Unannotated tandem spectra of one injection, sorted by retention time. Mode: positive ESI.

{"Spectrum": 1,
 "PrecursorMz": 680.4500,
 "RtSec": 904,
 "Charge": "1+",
 "ions": [[103.039, 100], [104.042, 20], [105.043, 8], [121.064, 7], [133.085, 4], [147.065, 9], [147.080, 3], [165.090, 7], [166.094, 4], [233.189, 8], [234.192, 8], [277.215, 14], [278.219, 13], [279.222, 10], [495.277, 5], [578.352, 7]]}

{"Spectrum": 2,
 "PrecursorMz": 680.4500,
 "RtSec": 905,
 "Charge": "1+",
 "ions": [[190.947, 13], [233.197, 10], [235.086, 47], [236.062, 23], [237.092, 11], [255.153, 7], [277.207, 37], [278.223, 42], [279.180, 30], [280.163, 12], [321.218, 21], [322.235, 26], [323.202, 21], [324.119, 7], [549.381, 11], [550.341, 37], [551.353, 35], [577.409, 12], [578.441, 14], [595.450, 7], [662.457, 84], [663.492, 100]]}

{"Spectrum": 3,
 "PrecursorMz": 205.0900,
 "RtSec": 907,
 "ions": [[97.119, 5], [121.150, 27], [123.121, 11], [131.106, 6], [135.073, 89], [145.126, 11], [147.112, 20], [149.053, 100], [177.224, 35], [187.155, 50], [188.181, 7]]}

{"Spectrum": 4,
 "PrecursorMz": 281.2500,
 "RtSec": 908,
 "ions": [[109.089, 5], [111.123, 4], [125.111, 3], [137.121, 4], [151.124, 4], [153.128, 4], [155.128, 6], [165.172, 5], [169.128, 4], [179.204, 6], [181.134, 4], [183.095, 4], [207.158, 8], [211.264, 5], [221.265, 7], [223.217, 15], [225.172, 9], [235.263, 8], [239.208, 5], [245.229, 32], [263.263, 100], [264.323, 5]]}

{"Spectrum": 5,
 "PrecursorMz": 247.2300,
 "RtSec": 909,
 "ions": [[89.037, 21], [107.054, 100], [135.085, 5], [149.097, 10], [151.142, 3], [163.132, 5], [177.150, 10], [185.178, 3], [189.180, 5], [191.162, 15], [229.185, 27]]}

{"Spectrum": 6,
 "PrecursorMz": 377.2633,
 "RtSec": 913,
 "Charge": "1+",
 "ions": [[293.239, 3], [321.175, 3], [345.287, 100], [359.315, 18], [377.261, 14]]}

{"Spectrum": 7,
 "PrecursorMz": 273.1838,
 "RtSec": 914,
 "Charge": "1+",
 "ions": [[135.119, 5], [149.031, 7], [151.179, 4], [189.191, 7], [199.147, 5], [203.129, 8], [215.147, 5], [217.122, 22], [227.164, 3], [231.092, 4], [241.147, 7], [245.164, 10], [255.187, 100], [256.049, 6]]}

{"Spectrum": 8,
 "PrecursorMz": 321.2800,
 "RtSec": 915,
 "ions": [[109.095, 6], [123.055, 6], [137.073, 8], [149.114, 9], [151.137, 7], [163.189, 6], [165.140, 5], [177.146, 7], [179.167, 8], [193.238, 9], [207.207, 5], [219.155, 5], [233.165, 9], [235.194, 13], [237.209, 4], [261.319, 14], [263.255, 4], [265.269, 6], [275.279, 4], [277.328, 5], [285.283, 15], [303.323, 100]]}

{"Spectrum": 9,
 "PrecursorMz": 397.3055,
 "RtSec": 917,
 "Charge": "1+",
 "ions": [[135.034, 5], [149.172, 9], [163.099, 4], [225.191, 4], [253.154, 8], [267.219, 4], [275.165, 10], [281.217, 4], [285.067, 4], [309.200, 4], [323.239, 8], [333.369, 4], [337.219, 28], [339.222, 8], [341.218, 10], [351.221, 12], [353.349, 4], [361.227, 10], [365.211, 27], [369.276, 5], [379.304, 100], [380.321, 16]]}

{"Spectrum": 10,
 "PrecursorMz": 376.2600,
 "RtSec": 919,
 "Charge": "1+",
 "ions": [[156.932, 3], [209.177, 5], [234.235, 3], [238.281, 3], [293.164, 28], [302.288, 15], [316.293, 4], [318.333, 3], [320.238, 6], [331.255, 3], [334.333, 5], [341.188, 11], [358.277, 100], [359.232, 22]]}

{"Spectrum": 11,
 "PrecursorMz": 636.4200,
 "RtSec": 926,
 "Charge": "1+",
 "ions": [[103.039, 100], [104.042, 21], [105.043, 9], [121.064, 8], [122.068, 3], [133.086, 4], [147.065, 9], [147.080, 3], [148.068, 3], [165.090, 10], [166.094, 5], [233.189, 9], [234.193, 8], [235.117, 3], [235.196, 4], [277.215, 14], [278.219, 14], [279.222, 10], [636.424, 4]]}

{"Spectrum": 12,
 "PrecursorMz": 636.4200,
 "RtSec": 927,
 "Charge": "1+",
 "ions": [[191.098, 5], [192.117, 4], [209.106, 6], [234.197, 5], [235.082, 20], [236.061, 14], [237.061, 9], [277.205, 16], [278.193, 20], [279.136, 21], [280.098, 8], [281.170, 6], [321.211, 10], [322.241, 12], [323.237, 13], [324.139, 5], [325.136, 4], [506.327, 22], [507.316, 45], [524.506, 6], [618.796, 20], [619.473, 100]]}

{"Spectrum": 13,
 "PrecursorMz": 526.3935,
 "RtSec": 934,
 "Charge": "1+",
 "ions": [[227.197, 16], [385.334, 51], [508.500, 10], [509.454, 100]]}

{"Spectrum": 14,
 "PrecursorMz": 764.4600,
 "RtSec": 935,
 "ions": [[157.016, 34], [229.151, 5], [271.036, 61], [385.216, 10], [403.191, 3], [499.326, 6], [578.748, 3], [579.559, 13], [687.520, 8], [727.714, 5], [728.864, 36], [729.536, 100], [746.481, 6], [747.619, 4]]}

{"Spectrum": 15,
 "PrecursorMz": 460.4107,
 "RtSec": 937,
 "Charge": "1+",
 "ions": [[109.076, 1], [140.143, 37], [159.116, 1], [209.150, 2], [271.109, 2], [291.078, 4], [292.081, 6], [321.275, 15], [347.140, 10], [347.291, 7], [348.143, 23], [348.286, 20], [403.202, 7], [404.206, 37], [445.249, 7], [460.411, 100]]}

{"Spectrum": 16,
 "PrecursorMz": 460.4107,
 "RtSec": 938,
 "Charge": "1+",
 "ions": [[140.122, 5], [286.258, 4], [321.397, 11], [347.340, 4], [348.318, 46], [397.363, 3], [403.238, 17], [404.241, 100], [405.067, 4], [442.312, 10], [443.264, 14], [445.398, 9]]}

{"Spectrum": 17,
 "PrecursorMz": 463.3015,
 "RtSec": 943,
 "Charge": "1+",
 "ions": [[370.828, 21], [376.290, 10], [403.406, 7], [405.262, 100], [407.287, 4], [417.266, 3], [427.397, 3], [431.358, 4], [444.490, 7], [445.357, 35], [446.187, 31], [454.738, 5]]}

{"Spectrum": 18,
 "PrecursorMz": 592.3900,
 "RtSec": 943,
 "ions": [[103.039, 100], [104.042, 23], [105.043, 10], [121.064, 7], [133.085, 5], [147.065, 9], [147.079, 3], [165.091, 12], [166.094, 7], [209.116, 5], [233.189, 7], [234.193, 7], [235.117, 7], [235.196, 4], [236.121, 5], [277.216, 13], [278.219, 16], [279.221, 11], [463.242, 4], [592.397, 17]]}

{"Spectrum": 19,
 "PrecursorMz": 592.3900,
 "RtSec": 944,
 "ions": [[165.087, 5], [191.068, 6], [209.122, 8], [210.108, 7], [211.184, 5], [233.293, 4], [235.104, 20], [236.129, 14], [237.124, 8], [277.229, 13], [278.224, 18], [279.197, 22], [280.153, 9], [281.246, 4], [321.310, 10], [322.265, 14], [323.273, 13], [461.353, 14], [462.299, 46], [463.294, 65], [574.361, 24], [575.471, 100]]}

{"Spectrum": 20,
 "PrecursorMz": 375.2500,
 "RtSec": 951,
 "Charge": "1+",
 "ions": [[259.144, 6], [274.167, 9], [291.193, 100], [318.181, 9], [375.250, 100]]}

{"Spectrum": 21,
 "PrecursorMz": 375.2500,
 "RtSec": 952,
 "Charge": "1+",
 "ions": [[217.124, 3], [259.208, 32], [274.189, 67], [275.108, 4], [290.301, 4], [291.246, 100], [292.207, 6], [301.203, 3], [317.252, 18], [318.219, 19], [319.176, 4], [330.324, 3], [331.285, 7], [357.294, 11]]}

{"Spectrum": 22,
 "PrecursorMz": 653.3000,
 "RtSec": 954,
 "ions": [[541.233, 18], [579.290, 14], [581.343, 9], [597.283, 100], [635.370, 33]]}

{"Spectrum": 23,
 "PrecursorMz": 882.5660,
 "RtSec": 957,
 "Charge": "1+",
 "ions": [[202.113, 3], [216.079, 10], [298.153, 38], [302.161, 4], [363.354, 5], [385.259, 44], [416.216, 7], [467.353, 64], [485.416, 4], [499.295, 42], [581.431, 91], [585.446, 23], [668.480, 60], [699.477, 55], [750.568, 100], [751.375, 5], [795.463, 4], [821.541, 4], [864.578, 9], [865.637, 24]]}

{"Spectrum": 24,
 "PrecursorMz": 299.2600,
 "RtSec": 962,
 "ions": [[135.096, 20], [149.172, 10], [157.101, 4], [177.212, 9], [185.173, 6], [198.237, 4], [199.222, 6], [215.245, 8], [239.188, 6], [241.256, 7], [243.220, 15], [246.256, 4], [253.241, 27], [255.251, 5], [257.289, 8], [263.260, 18], [264.289, 15], [267.288, 4], [271.309, 27], [272.189, 5], [281.250, 100], [282.342, 66]]}

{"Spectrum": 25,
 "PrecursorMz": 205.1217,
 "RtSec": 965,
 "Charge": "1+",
 "ions": [[107.134, 5], [121.111, 17], [123.087, 19], [135.095, 100], [145.145, 7], [149.075, 46], [149.965, 4], [159.151, 3], [163.192, 41], [164.096, 8], [177.174, 96], [187.193, 34]]}

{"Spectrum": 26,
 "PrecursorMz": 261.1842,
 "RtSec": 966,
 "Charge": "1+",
 "ions": [[123.082, 3], [135.042, 29], [139.174, 8], [149.070, 51], [163.105, 57], [163.910, 3], [165.175, 5], [173.149, 5], [175.122, 5], [177.107, 100], [187.223, 9], [191.124, 33], [201.211, 12], [203.150, 12], [205.173, 33], [215.225, 7], [217.167, 17], [219.174, 7], [233.216, 9], [243.181, 85], [243.794, 10]]}

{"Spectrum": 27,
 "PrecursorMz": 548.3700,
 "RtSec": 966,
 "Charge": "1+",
 "ions": [[103.039, 100], [104.042, 26], [105.043, 11], [120.966, 25], [121.064, 12], [122.068, 6], [133.086, 4], [147.065, 7], [147.079, 4], [164.008, 24], [165.091, 12], [166.094, 8], [167.097, 4], [233.188, 6], [234.192, 7], [235.196, 6], [277.215, 13], [278.219, 12], [279.222, 14], [385.272, 28], [407.254, 32], [505.231, 39]]}

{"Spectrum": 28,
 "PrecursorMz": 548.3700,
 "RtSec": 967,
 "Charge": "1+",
 "ions": [[165.041, 10], [166.043, 7], [209.107, 8], [210.086, 6], [235.094, 21], [236.092, 14], [237.088, 6], [253.093, 5], [254.112, 5], [277.204, 13], [278.223, 18], [279.157, 14], [321.340, 6], [322.283, 11], [323.332, 6], [417.260, 35], [418.247, 100], [419.234, 69], [505.270, 32], [529.486, 4], [530.407, 51], [531.389, 65]]}

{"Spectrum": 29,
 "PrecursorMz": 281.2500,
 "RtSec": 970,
 "ions": [[115.056, 5], [123.085, 4], [137.151, 3], [155.136, 3], [179.174, 4], [207.162, 5], [211.147, 5], [221.148, 4], [223.191, 6], [225.157, 7], [235.254, 18], [245.250, 25], [249.248, 5], [263.254, 100], [264.151, 8]]}

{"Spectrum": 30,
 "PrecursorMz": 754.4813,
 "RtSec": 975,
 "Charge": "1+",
 "ions": [[184.100, 23], [202.089, 5], [302.168, 11], [324.257, 5], [371.194, 100], [385.238, 37], [397.363, 4], [453.295, 82], [467.373, 22], [585.473, 4], [614.405, 9], [654.446, 74], [707.510, 20], [736.628, 6], [737.547, 5]]}

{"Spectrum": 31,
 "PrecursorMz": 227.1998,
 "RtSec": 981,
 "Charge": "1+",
 "ions": [[86.109, 4], [99.133, 4], [125.134, 5], [139.061, 3], [151.052, 4], [157.085, 3], [165.151, 4], [167.119, 8], [168.163, 5], [169.082, 25], [171.082, 8], [181.154, 8], [191.142, 42], [195.235, 3], [199.196, 3], [209.171, 100], [210.175, 4]]}

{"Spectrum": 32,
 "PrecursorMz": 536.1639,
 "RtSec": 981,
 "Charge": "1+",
 "ions": [[147.065, 5], [149.044, 53], [167.055, 12], [221.084, 12], [223.063, 10], [225.042, 4], [239.093, 5], [281.050, 67], [299.061, 100], [326.965, 6], [341.017, 9], [344.975, 20], [359.027, 16], [415.035, 46]]}

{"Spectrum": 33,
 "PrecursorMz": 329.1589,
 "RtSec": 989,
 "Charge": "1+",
 "ions": [[175.087, 4], [187.146, 100], [191.188, 4], [207.155, 5], [213.022, 7], [217.206, 7], [227.261, 6], [228.208, 5], [229.251, 4], [245.298, 4], [251.074, 10], [253.065, 14], [259.250, 4], [268.308, 15], [269.203, 75], [271.246, 4], [273.151, 39], [283.230, 6], [287.323, 4], [297.219, 4], [301.300, 4], [311.246, 37]]}

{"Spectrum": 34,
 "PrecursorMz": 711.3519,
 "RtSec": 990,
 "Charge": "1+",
 "ions": [[255.293, 26], [438.473, 13], [524.369, 9], [537.387, 11], [563.172, 9], [605.718, 12], [613.490, 10], [622.351, 10], [623.474, 15], [637.577, 9], [651.620, 31], [652.447, 10], [653.567, 20], [655.545, 10], [675.457, 13], [676.659, 9], [679.419, 14], [684.566, 9], [692.559, 15], [693.508, 100], [694.506, 47], [703.055, 49]]}

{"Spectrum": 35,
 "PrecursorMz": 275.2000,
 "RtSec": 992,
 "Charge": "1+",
 "ions": [[135.133, 8], [149.089, 10], [153.054, 6], [163.128, 6], [175.158, 5], [177.148, 14], [187.143, 7], [191.069, 86], [201.214, 5], [203.216, 5], [205.165, 19], [213.179, 3], [215.075, 8], [217.216, 11], [219.117, 14], [229.210, 9], [231.274, 5], [233.201, 8], [247.227, 10], [256.309, 4], [257.169, 100], [258.154, 16]]}

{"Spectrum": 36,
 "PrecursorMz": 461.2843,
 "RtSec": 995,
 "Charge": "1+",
 "ions": [[140.146, 9], [321.339, 21], [323.282, 9], [339.242, 14], [347.425, 6], [348.278, 58], [349.299, 29], [361.174, 7], [385.290, 6], [387.334, 13], [399.347, 8], [401.305, 10], [403.306, 12], [405.199, 76], [415.315, 12], [419.461, 6], [425.419, 9], [426.275, 9], [429.158, 10], [442.530, 9], [443.346, 100], [444.327, 34]]}

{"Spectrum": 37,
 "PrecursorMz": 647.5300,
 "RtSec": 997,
 "ions": [[396.320, 6], [460.440, 4], [508.473, 59], [526.531, 11], [534.655, 5], [535.481, 100], [538.869, 5], [547.261, 56], [547.987, 20], [576.427, 5], [600.592, 36], [629.541, 15], [630.606, 3]]}

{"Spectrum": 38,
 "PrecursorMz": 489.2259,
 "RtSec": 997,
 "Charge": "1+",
 "ions": [[105.070, 100], [119.049, 13], [140.107, 5], [335.255, 4], [377.253, 35]]}

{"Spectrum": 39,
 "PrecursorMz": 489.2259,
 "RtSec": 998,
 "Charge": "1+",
 "ions": [[105.084, 17], [119.027, 11], [203.126, 5], [207.104, 4], [209.160, 8], [229.071, 16], [233.134, 10], [247.132, 7], [265.197, 10], [293.119, 36], [335.270, 9], [369.192, 36], [377.320, 100], [383.161, 47], [417.474, 3], [471.321, 22], [472.389, 10], [474.416, 6]]}

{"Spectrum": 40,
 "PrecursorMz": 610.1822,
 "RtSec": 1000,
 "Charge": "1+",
 "ions": [[149.044, 17], [167.055, 4], [221.084, 25], [239.094, 15], [266.998, 4], [281.050, 13], [285.009, 27], [299.061, 21], [344.975, 5], [355.069, 100], [400.984, 11], [415.035, 10], [418.994, 7]]}

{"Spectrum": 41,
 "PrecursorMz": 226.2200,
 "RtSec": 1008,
 "ions": [[86.064, 49], [100.097, 25], [122.147, 10], [124.146, 7], [136.115, 8], [142.081, 6], [150.056, 26], [151.145, 6], [155.021, 11], [156.088, 4], [165.187, 4], [166.105, 61], [167.150, 100], [168.102, 16], [169.162, 6], [180.181, 12], [181.190, 5], [183.155, 4], [190.239, 8], [191.155, 7], [208.153, 94], [209.249, 37]]}

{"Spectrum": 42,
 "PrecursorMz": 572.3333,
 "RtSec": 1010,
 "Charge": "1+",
 "ions": [[184.012, 100], [184.801, 4], [514.468, 4], [517.286, 5], [537.375, 4], [553.390, 3], [554.498, 19], [555.405, 21], [563.206, 7], [564.016, 4]]}

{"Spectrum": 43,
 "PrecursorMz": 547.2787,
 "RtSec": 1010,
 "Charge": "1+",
 "ions": [[103.039, 100], [104.042, 7], [121.064, 24], [122.068, 7], [133.085, 47], [134.089, 12], [147.065, 6], [147.080, 9], [165.091, 32], [166.094, 9], [177.111, 8], [209.116, 10], [233.190, 11], [247.205, 10], [248.208, 12], [277.216, 14], [278.219, 9], [291.230, 16], [292.234, 20], [349.257, 31], [435.319, 15], [461.382, 61]]}

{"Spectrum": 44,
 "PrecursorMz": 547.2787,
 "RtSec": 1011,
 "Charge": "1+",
 "ions": [[349.314, 6], [417.289, 10], [418.249, 3], [435.390, 7], [461.462, 20], [529.449, 100], [530.450, 94]]}

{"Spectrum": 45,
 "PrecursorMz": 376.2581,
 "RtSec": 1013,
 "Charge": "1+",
 "ions": [[140.181, 4], [157.076, 4], [209.056, 6], [248.211, 5], [254.247, 4], [255.270, 6], [274.230, 4], [292.209, 11], [293.153, 32], [302.126, 26], [316.265, 13], [317.204, 4], [318.276, 9], [319.191, 4], [320.178, 8], [331.224, 4], [340.194, 7], [341.154, 15], [344.179, 5], [348.373, 5], [358.255, 100], [359.275, 45]]}

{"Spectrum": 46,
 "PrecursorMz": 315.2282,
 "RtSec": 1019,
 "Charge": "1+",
 "ions": [[117.033, 100], [133.015, 7], [149.103, 4], [165.077, 9], [189.132, 3], [193.067, 21], [195.156, 8], [203.166, 4], [209.134, 8], [231.138, 5], [233.090, 7], [237.162, 3], [245.150, 7], [255.191, 3], [257.236, 3], [259.130, 7], [269.220, 4], [279.212, 4], [296.327, 4], [297.197, 38], [298.253, 4]]}

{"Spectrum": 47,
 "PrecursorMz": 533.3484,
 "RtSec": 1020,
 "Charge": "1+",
 "ions": [[195.008, 8], [255.261, 10], [390.298, 7], [391.385, 9], [392.330, 26], [420.349, 8], [421.389, 16], [435.315, 31], [457.400, 8], [459.301, 8], [473.384, 12], [475.235, 30], [477.355, 10], [487.404, 12], [488.478, 9], [489.451, 7], [491.379, 7], [497.324, 15], [501.344, 11], [515.314, 100], [516.417, 73], [524.180, 12]]}

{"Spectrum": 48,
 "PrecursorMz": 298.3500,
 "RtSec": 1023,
 "ions": [[116.079, 4], [152.184, 4], [252.307, 5], [270.303, 100], [280.284, 43], [281.244, 26]]}

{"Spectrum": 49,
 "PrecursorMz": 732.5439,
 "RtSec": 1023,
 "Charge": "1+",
 "ions": [[97.101, 5], [111.116, 3], [117.091, 17], [131.070, 5], [133.085, 100], [177.111, 19], [184.073, 50]]}

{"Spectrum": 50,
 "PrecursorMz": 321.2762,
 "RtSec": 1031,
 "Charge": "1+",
 "ions": [[123.034, 3], [137.144, 4], [149.125, 7], [151.117, 4], [163.171, 5], [177.152, 5], [195.197, 5], [205.223, 3], [209.139, 100], [209.870, 5], [219.257, 7], [237.186, 6], [247.280, 4], [251.202, 5], [263.248, 13], [265.303, 5], [275.259, 5], [279.351, 4], [285.315, 6], [303.239, 72], [304.034, 3]]}

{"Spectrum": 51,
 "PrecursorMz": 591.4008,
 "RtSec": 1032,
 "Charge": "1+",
 "ions": [[255.188, 47], [256.170, 6], [533.464, 10], [534.369, 57], [549.115, 6], [574.371, 15], [575.430, 32], [583.993, 100]]}

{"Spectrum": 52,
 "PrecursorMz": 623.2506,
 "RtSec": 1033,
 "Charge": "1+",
 "ions": [[175.111, 14], [255.077, 14], [313.119, 9], [369.181, 11], [393.085, 31], [435.096, 5], [449.148, 14], [511.126, 5], [525.179, 15], [567.189, 100], [581.241, 8], [623.251, 41]]}

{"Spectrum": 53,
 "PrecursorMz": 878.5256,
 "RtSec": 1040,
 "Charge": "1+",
 "ions": [[229.058, 10], [271.031, 75], [343.222, 4], [384.145, 4], [385.092, 15], [403.378, 5], [457.402, 7], [498.674, 4], [499.366, 10], [517.413, 6], [571.456, 4], [613.464, 7], [687.245, 4], [727.577, 3], [729.611, 3], [801.524, 6], [841.762, 6], [843.441, 100], [844.067, 4], [860.595, 8], [861.760, 19]]}

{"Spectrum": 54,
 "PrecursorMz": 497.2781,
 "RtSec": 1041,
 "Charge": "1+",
 "ions": [[437.434, 4], [441.245, 100], [442.095, 5], [478.399, 4], [479.426, 29], [480.466, 32]]}

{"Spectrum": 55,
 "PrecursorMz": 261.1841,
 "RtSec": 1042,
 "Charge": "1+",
 "ions": [[107.130, 8], [121.040, 5], [123.107, 4], [135.040, 8], [137.149, 4], [149.029, 42], [151.118, 7], [159.124, 4], [163.103, 17], [175.215, 6], [177.078, 24], [187.183, 6], [191.068, 59], [201.127, 4], [203.156, 28], [205.094, 35], [215.207, 7], [217.175, 8], [219.190, 10], [225.166, 4], [243.137, 100], [244.203, 10]]}

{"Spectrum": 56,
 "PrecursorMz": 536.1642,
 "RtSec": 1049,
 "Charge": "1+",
 "ions": [[133.086, 13], [147.065, 4], [149.045, 52], [167.055, 14], [177.112, 5], [184.073, 6], [221.084, 11], [223.063, 10], [225.042, 3], [239.092, 5], [281.051, 68], [299.061, 100], [326.965, 5], [341.017, 9], [344.976, 20], [359.028, 15], [415.035, 46], [503.106, 3]]}

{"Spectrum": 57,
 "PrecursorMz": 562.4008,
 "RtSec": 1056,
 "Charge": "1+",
 "ions": [[248.065, 6], [362.124, 6], [384.699, 6], [435.451, 6], [449.749, 11], [450.378, 31], [451.364, 7], [462.331, 6], [489.569, 6], [499.482, 6], [502.379, 6], [504.475, 18], [516.504, 6], [518.267, 8], [526.497, 7], [527.487, 18], [530.287, 9], [543.469, 9], [544.406, 92], [545.384, 100], [553.652, 9], [562.404, 45]]}

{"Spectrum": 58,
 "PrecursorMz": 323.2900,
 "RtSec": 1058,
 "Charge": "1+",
 "ions": [[109.111, 5], [123.075, 13], [137.063, 4], [149.160, 6], [151.098, 4], [163.213, 5], [165.165, 3], [177.122, 5], [179.149, 4], [191.137, 7], [193.145, 4], [201.138, 6], [207.106, 4], [211.110, 3], [221.190, 3], [239.150, 4], [263.270, 6], [265.219, 5], [267.143, 13], [277.291, 6], [287.255, 22], [305.264, 100]]}

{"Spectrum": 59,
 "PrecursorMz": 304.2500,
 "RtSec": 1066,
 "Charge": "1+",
 "ions": [[113.140, 6], [124.016, 3], [149.005, 8], [150.025, 8], [178.186, 4], [181.192, 6], [188.164, 4], [193.113, 4], [202.208, 5], [212.249, 4], [215.201, 4], [220.192, 13], [230.222, 3], [234.131, 7], [245.251, 4], [246.284, 8], [248.237, 23], [259.222, 5], [269.194, 5], [276.163, 6], [286.223, 100], [287.216, 43]]}

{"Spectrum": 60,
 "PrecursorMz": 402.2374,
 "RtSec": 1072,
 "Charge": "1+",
 "ions": [[149.165, 4], [191.160, 4], [233.246, 5], [283.327, 4], [300.308, 4], [312.327, 5], [318.210, 100], [325.243, 8], [339.275, 6], [342.381, 5], [343.292, 8], [344.276, 7], [345.325, 7], [346.247, 4], [356.330, 7], [357.421, 6], [365.365, 3], [367.302, 15], [373.397, 10], [383.326, 24], [384.336, 63], [385.247, 54]]}

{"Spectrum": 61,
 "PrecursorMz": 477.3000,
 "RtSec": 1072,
 "ions": [[102.127, 100], [122.054, 17], [123.116, 4], [140.143, 3], [308.111, 6], [309.114, 4], [363.169, 3], [364.173, 15], [365.176, 27], [415.387, 4], [421.243, 3], [459.387, 4]]}

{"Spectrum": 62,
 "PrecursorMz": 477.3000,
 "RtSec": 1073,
 "ions": [[364.232, 7], [365.218, 11], [419.321, 7], [420.307, 35], [421.256, 100], [421.861, 5], [459.384, 11]]}

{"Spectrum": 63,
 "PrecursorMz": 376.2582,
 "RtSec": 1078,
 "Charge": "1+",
 "ions": [[209.189, 6], [263.200, 4], [275.256, 6], [291.135, 4], [292.161, 12], [293.228, 37], [299.197, 5], [302.257, 18], [303.202, 5], [313.241, 5], [316.215, 9], [318.303, 5], [319.291, 5], [320.188, 8], [330.375, 5], [334.344, 8], [340.397, 6], [341.265, 15], [344.269, 7], [348.380, 5], [358.262, 100], [359.160, 39]]}

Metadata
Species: Homo sapiens
Mass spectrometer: LTQ Orbitrap Velos
Preparation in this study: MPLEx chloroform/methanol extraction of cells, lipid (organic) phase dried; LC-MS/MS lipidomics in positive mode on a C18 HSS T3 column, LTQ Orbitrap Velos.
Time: 36 h
Material: primary lung fibroblasts
Method: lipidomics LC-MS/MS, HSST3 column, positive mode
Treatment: mock infection (control)
Study: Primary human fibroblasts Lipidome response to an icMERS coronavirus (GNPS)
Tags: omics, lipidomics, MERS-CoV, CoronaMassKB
